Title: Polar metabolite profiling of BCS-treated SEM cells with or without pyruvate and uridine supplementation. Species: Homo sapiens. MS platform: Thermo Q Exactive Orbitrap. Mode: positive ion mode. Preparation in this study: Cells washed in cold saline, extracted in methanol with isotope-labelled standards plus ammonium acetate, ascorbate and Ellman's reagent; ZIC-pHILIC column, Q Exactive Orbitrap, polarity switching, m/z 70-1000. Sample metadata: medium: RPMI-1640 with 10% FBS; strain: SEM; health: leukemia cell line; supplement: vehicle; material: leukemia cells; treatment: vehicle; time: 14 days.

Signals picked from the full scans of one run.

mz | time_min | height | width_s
232.042 | 10.69 | 6.8e5 | 14
223.074 | 10.72 | 1.3e6 | 11
231.010 | 10.97 | 1.9e6 | 11
210.060 | 11.00 | 1.1e6 | 11
226.055 | 11.00 | 8.5e5 | 11
737.988 | 11.07 | 7.9e5 | 15
508.001 | 11.10 | 9.2e6 | 15
529.970 | 11.10 | 2.9e6 | 15
405.007 | 11.10 | 1.7e6 | 12
570.995 | 11.10 | 1.3e6 | 15
584.085 | 11.10 | 8.7e5 | 12
422.034 | 11.10 | 6.7e5 | 14
291.129 | 11.17 | 9.8e5 | 11
136.061 | 11.20 | 1.4e6 | 49
177.050 | 11.25 | 1.5e6 | 11
134.044 | 11.25 | 1.2e6 | 11
199.032 | 11.28 | 1.4e6 | 9
305.096 | 11.43 | 2.7e6 | 11
327.078 | 11.43 | 1.9e6 | 12
350.154 | 11.43 | 9.1e5 | 9
277.102 | 11.43 | 8.3e5 | 11
148.060 | 11.43 | 6.7e5 | 14
242.641 | 11.58 | 6.3e5 | 15
180.086 | 11.74 | 8.9e5 | 61
162.076 | 11.74 | 7.1e5 | 64
428.081 | 11.94 | 6.4e5 | 14
484.974 | 12.07 | 1.3e6 | 14
502.001 | 12.09 | 9.0e5 | 14
506.942 | 12.09 | 6.4e5 | 17
483.989 | 12.40 | 7.2e5 | 15
306.092 | 12.50 | 6.6e5 | 11
133.097 | 12.55 | 1.7e6 | 17
116.070 | 12.55 | 9.9e5 | 17
155.127 | 13.66 | 4.4e6 | 9
137.103 | 13.66 | 2.2e6 | 11
130.086 | 13.66 | 7.9e5 | 17
147.112 | 13.66 | 7.2e5 | 15
322.075 | 13.71 | 7.6e6 | 11
344.056 | 13.71 | 5.1e6 | 11
360.031 | 13.71 | 9.2e5 | 9
304.065 | 13.71 | 8.0e5 | 11
665.124 | 13.71 | 7.9e5 | 8
367.132 | 13.71 | 7.0e5 | 9
175.118 | 14.15 | 3.5e7 | 22
184.123 | 14.15 | 9.0e5 | 22
185.127 | 14.18 | 1.8e7 | 22
165.087 | 17.39 | 7.4e5 | 34
128.953 | 17.47 | 8.5e5 | 41
128.953 | 17.65 | 1.2e7 | 5
146.165 | 17.65 | 6.2e5 | 155
129.956 | 17.73 | 1.2e6 | 4
128.947 | 17.78 | 1.1e6 | 6
130.957 | 17.83 | 1.7e6 | 10
128.959 | 17.85 | 8.7e5 | 28
548.864 | 17.88 | 2.7e6 | 25
128.948 | 17.88 | 1.9e6 | 19
667.788 | 17.88 | 7.5e5 | 22
740.778 | 17.88 | 6.5e5 | 16
128.914 | 17.88 | 6.2e5 | 13
738.806 | 17.90 | 2.4e6 | 23
380.897 | 17.90 | 2.4e6 | 28
950.729 | 17.90 | 1.2e6 | 22
884.785 | 17.90 | 1.2e6 | 23
749.792 | 17.90 | 1.1e6 | 20
968.767 | 17.90 | 9.9e5 | 20
678.761 | 17.90 | 9.7e5 | 23
499.825 | 17.90 | 8.6e5 | 23
694.839 | 17.90 | 8.1e5 | 22
594.800 | 17.90 | 7.5e5 | 20
610.858 | 17.90 | 7.5e5 | 23
886.757 | 17.90 | 7.0e5 | 20
853.783 | 17.90 | 6.3e5 | 16
526.881 | 17.92 | 2.7e6 | 26
128.958 | 17.92 | 2.5e6 | 31
760.783 | 17.92 | 2.0e6 | 20
212.935 | 17.92 | 1.9e6 | 29
358.890 | 17.92 | 1.6e6 | 26
605.789 | 17.92 | 1.5e6 | 22
990.750 | 17.92 | 1.4e6 | 22
625.780 | 17.92 | 1.3e6 | 20
541.818 | 17.92 | 1.3e6 | 20
553.813 | 17.92 | 1.1e6 | 25
696.812 | 17.92 | 1.0e6 | 23
711.749 | 17.92 | 1.0e6 | 22
656.797 | 17.92 | 9.4e5 | 20
234.929 | 17.92 | 7.8e5 | 28
466.838 | 17.92 | 6.9e5 | 22
274.925 | 17.92 | 6.8e5 | 28
800.804 | 17.95 | 1.3e6 | 22
634.814 | 17.95 | 1.0e6 | 23
729.786 | 17.95 | 9.9e5 | 19
612.831 | 17.95 | 9.5e5 | 20
848.710 | 17.95 | 9.3e5 | 20
917.760 | 17.95 | 9.0e5 | 19
519.837 | 17.95 | 8.4e5 | 19
959.748 | 17.95 | 7.1e5 | 19
234.927 | 17.95 | 7.1e5 | 25
274.922 | 17.95 | 6.1e5 | 20
128.953 | 17.97 | 2.8e8 | 32
318.898 | 17.97 | 1.5e7 | 28
402.880 | 17.97 | 1.2e7 | 25
508.844 | 17.97 | 6.3e6 | 25
614.804 | 17.97 | 6.1e6 | 22
804.751 | 17.97 | 2.7e6 | 23
826.733 | 17.97 | 1.9e6 | 22
928.752 | 17.97 | 1.8e6 | 22
844.764 | 17.97 | 1.5e6 | 22
954.675 | 17.97 | 1.3e6 | 20
581.834 | 17.97 | 1.3e6 | 20
623.823 | 17.97 | 1.2e6 | 20
833.779 | 17.97 | 9.7e5 | 19
561.824 | 17.97 | 9.1e5 | 22
685.821 | 17.97 | 8.1e5 | 19
731.745 | 17.97 | 6.1e5 | 20
234.917 | 18.00 | 1.0e8 | 29
274.909 | 18.00 | 8.9e7 | 28
340.880 | 18.00 | 5.1e7 | 26
380.872 | 18.00 | 3.6e7 | 25
168.945 | 18.00 | 3.3e7 | 32
446.844 | 18.00 | 2.7e7 | 25
486.836 | 18.00 | 1.6e7 | 25
552.810 | 18.00 | 1.6e7 | 25
424.862 | 18.00 | 1.2e7 | 25
208.938 | 18.00 | 7.9e6 | 29
658.769 | 18.00 | 7.4e6 | 23
296.916 | 18.00 | 6.4e6 | 29
636.787 | 18.00 | 6.3e6 | 25
530.827 | 18.00 | 6.3e6 | 25
592.800 | 18.00 | 6.0e6 | 23
570.843 | 18.00 | 5.9e6 | 25
486.862 | 18.00 | 5.7e6 | 25
592.826 | 18.00 | 5.7e6 | 23
464.880 | 18.00 | 5.1e6 | 28
654.824 | 18.00 | 4.6e6 | 22
676.802 | 18.00 | 4.5e6 | 23
698.785 | 18.00 | 4.3e6 | 22
420.865 | 18.00 | 3.8e6 | 25
720.768 | 18.00 | 3.7e6 | 22
252.927 | 18.00 | 3.3e6 | 29
782.766 | 18.00 | 3.2e6 | 20
764.728 | 18.00 | 3.2e6 | 23
354.893 | 18.00 | 3.1e6 | 25
632.841 | 18.00 | 2.6e6 | 25
906.769 | 18.00 | 2.6e6 | 20
716.822 | 18.00 | 2.4e6 | 25
822.787 | 18.00 | 2.4e6 | 20
698.758 | 18.00 | 2.3e6 | 22
742.751 | 18.00 | 1.7e6 | 22
707.804 | 18.00 | 1.5e6 | 19
665.816 | 18.00 | 1.5e6 | 19
727.814 | 18.00 | 1.2e6 | 18
932.698 | 18.00 | 1.1e6 | 19
687.794 | 18.00 | 1.1e6 | 23
802.776 | 18.00 | 1.1e6 | 19
603.817 | 18.00 | 1.0e6 | 20
780.794 | 18.00 | 1.0e6 | 20
718.796 | 18.00 | 9.9e5 | 22
875.766 | 18.00 | 9.4e5 | 22
550.837 | 18.00 | 8.7e5 | 20
866.752 | 18.00 | 8.7e5 | 20
769.802 | 18.00 | 8.5e5 | 19
813.769 | 18.00 | 8.4e5 | 16
791.785 | 18.00 | 8.2e5 | 22
645.806 | 18.00 | 8.2e5 | 22
948.755 | 18.00 | 7.8e5 | 20
870.693 | 18.00 | 7.6e5 | 23
358.916 | 18.00 | 7.0e5 | 25
855.756 | 18.00 | 6.6e5 | 19
771.775 | 18.00 | 6.4e5 | 25
895.777 | 18.00 | 6.1e5 | 19
314.901 | 18.02 | 6.2e6 | 26
128.949 | 18.02 | 1.7e6 | 20
643.833 | 18.02 | 9.3e5 | 20
910.716 | 18.02 | 8.8e5 | 20
864.775 | 18.02 | 8.4e5 | 20
811.796 | 18.02 | 8.3e5 | 18
897.750 | 18.02 | 7.6e5 | 15
583.807 | 18.02 | 6.5e5 | 23
539.846 | 18.05 | 6.6e5 | 19
128.991 | 18.07 | 6.3e5 | 22
74.096 | 18.24 | 1.6e6 | 115
250.891 | 18.37 | 4.4e6 | 12
290.883 | 18.37 | 3.2e6 | 11
356.854 | 18.37 | 1.6e6 | 12
396.845 | 18.37 | 1.3e6 | 9
462.818 | 18.37 | 7.5e5 | 12
144.927 | 18.39 | 1.8e7 | 14
160.901 | 18.39 | 3.9e6 | 5
184.919 | 18.39 | 2.1e6 | 12
162.899 | 18.42 | 9.5e5 | 5
266.865 | 18.44 | 1.9e6 | 11
306.856 | 18.44 | 1.1e6 | 11
78.955 | 18.47 | 1.8e6 | 17
200.893 | 18.47 | 1.2e6 | 12
322.830 | 18.49 | 6.6e5 | 11
160.901 | 18.52 | 1.1e7 | 9
94.929 | 18.52 | 2.8e6 | 8
282.838 | 18.52 | 1.3e6 | 14
216.867 | 18.55 | 6.8e5 | 19
298.812 | 18.60 | 8.8e5 | 22
176.875 | 18.62 | 7.0e6 | 17
94.929 | 18.62 | 3.1e6 | 14
128.953 | 18.78 | 1.9e6 | 6
144.927 | 18.91 | 1.7e6 | 11
144.927 | 19.01 | 1.6e6 | 16
128.953 | 19.14 | 1.4e6 | 38
212.095 | 19.69 | 1.4e6 | 103
